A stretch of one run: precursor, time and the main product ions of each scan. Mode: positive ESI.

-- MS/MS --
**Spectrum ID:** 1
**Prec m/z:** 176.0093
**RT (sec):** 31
mz:76.9937 int:13
mz:86.0024 int:25
mz:87.0094 int:9
mz:95.0091 int:100
mz:95.9980 int:20
mz:104.0190 int:14
mz:113.1302 int:8
mz:116.0057 int:30
mz:125.0073 int:9
mz:146.0083 int:7

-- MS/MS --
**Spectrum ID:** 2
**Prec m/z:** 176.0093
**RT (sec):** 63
mz:79.0200 int:18
mz:86.0047 int:49
mz:86.9731 int:9
mz:87.1241 int:4
mz:95.0107 int:100
mz:95.9980 int:22
mz:104.0152 int:9
mz:104.9925 int:11
mz:116.0074 int:50
mz:146.0063 int:9

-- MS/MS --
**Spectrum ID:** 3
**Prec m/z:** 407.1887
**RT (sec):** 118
mz:99.0790 int:8
mz:109.0990 int:8
mz:117.0691 int:7
mz:133.0968 int:11
mz:149.0256 int:8
mz:199.0845 int:7
mz:211.1743 int:11
mz:263.1186 int:8
mz:349.1794 int:16
mz:407.1878 int:100

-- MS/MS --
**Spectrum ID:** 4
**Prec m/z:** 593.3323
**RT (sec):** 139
mz:121.0998 int:59
mz:157.1012 int:92
mz:183.1168 int:65
mz:185.0983 int:64
mz:203.1095 int:58
mz:215.1405 int:69
mz:225.1281 int:46
mz:243.1378 int:89
mz:261.1474 int:100
mz:279.1625 int:64

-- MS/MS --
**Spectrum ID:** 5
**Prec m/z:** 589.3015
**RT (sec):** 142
mz:105.0706 int:27
mz:107.0502 int:42
mz:111.0439 int:100
mz:123.0794 int:24
mz:159.0788 int:31
mz:173.0952 int:30
mz:199.1116 int:30
mz:201.0907 int:24
mz:259.1346 int:66
mz:277.1426 int:42

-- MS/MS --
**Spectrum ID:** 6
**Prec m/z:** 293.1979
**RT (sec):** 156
mz:81.0636 int:25
mz:85.0319 int:10
mz:99.0808 int:9
mz:109.1010 int:12
mz:136.0871 int:11
mz:141.1278 int:100
mz:146.0681 int:8
mz:151.1107 int:26
mz:169.1215 int:46
mz:172.9825 int:9

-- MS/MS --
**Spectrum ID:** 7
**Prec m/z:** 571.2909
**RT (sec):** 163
mz:155.0830 int:39
mz:183.0815 int:65
mz:197.0961 int:41
mz:233.0948 int:40
mz:510.2844 int:53
mz:517.2552 int:100
mz:518.2682 int:39
mz:535.2757 int:59
mz:552.2999 int:37
mz:553.2814 int:81

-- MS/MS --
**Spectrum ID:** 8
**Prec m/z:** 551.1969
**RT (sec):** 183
mz:79.0210 int:100
mz:145.1030 int:20
mz:161.0608 int:43
mz:263.1469 int:19
mz:321.1513 int:24
mz:413.1584 int:69
mz:416.1462 int:28
mz:455.1693 int:65
mz:456.1856 int:30
mz:473.1792 int:55

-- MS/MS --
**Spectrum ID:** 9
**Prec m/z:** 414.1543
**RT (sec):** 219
mz:119.0483 int:53
mz:147.0455 int:26
mz:149.0598 int:31
mz:167.0316 int:34
mz:179.0299 int:30
mz:192.1008 int:55
mz:202.0826 int:39
mz:203.0942 int:53
mz:220.0944 int:100
mz:248.1302 int:53

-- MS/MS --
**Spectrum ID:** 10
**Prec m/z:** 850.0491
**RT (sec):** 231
mz:245.9339 int:3
mz:247.9308 int:4
mz:337.9382 int:3
mz:452.9543 int:3
mz:655.9790 int:3
mz:675.9844 int:7
mz:694.0041 int:4
mz:807.9989 int:100
mz:809.0094 int:12
mz:850.0458 int:11

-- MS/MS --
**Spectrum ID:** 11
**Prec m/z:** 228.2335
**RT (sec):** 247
mz:93.0635 int:9
mz:102.0896 int:5
mz:141.1268 int:7
mz:228.2323 int:100

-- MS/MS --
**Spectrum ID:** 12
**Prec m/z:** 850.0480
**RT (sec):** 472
mz:175.9868 int:5
mz:245.9369 int:5
mz:317.9370 int:3
mz:543.9538 int:4
mz:655.9735 int:7
mz:675.9799 int:6
mz:807.8834 int:4
mz:807.9941 int:100
mz:808.9942 int:18
mz:850.0545 int:11

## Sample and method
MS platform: Maxis II HD Bruker q-TOF
Preparation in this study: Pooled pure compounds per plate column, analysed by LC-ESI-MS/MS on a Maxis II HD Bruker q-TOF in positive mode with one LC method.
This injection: material: 4-(3-hydroxybutyl)phenol; run type: standard
Data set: NIH NGC Natural Products 2406 Standards analyzed by untargeted LC-MS/MS in positive ionization mode - part 1
Tags: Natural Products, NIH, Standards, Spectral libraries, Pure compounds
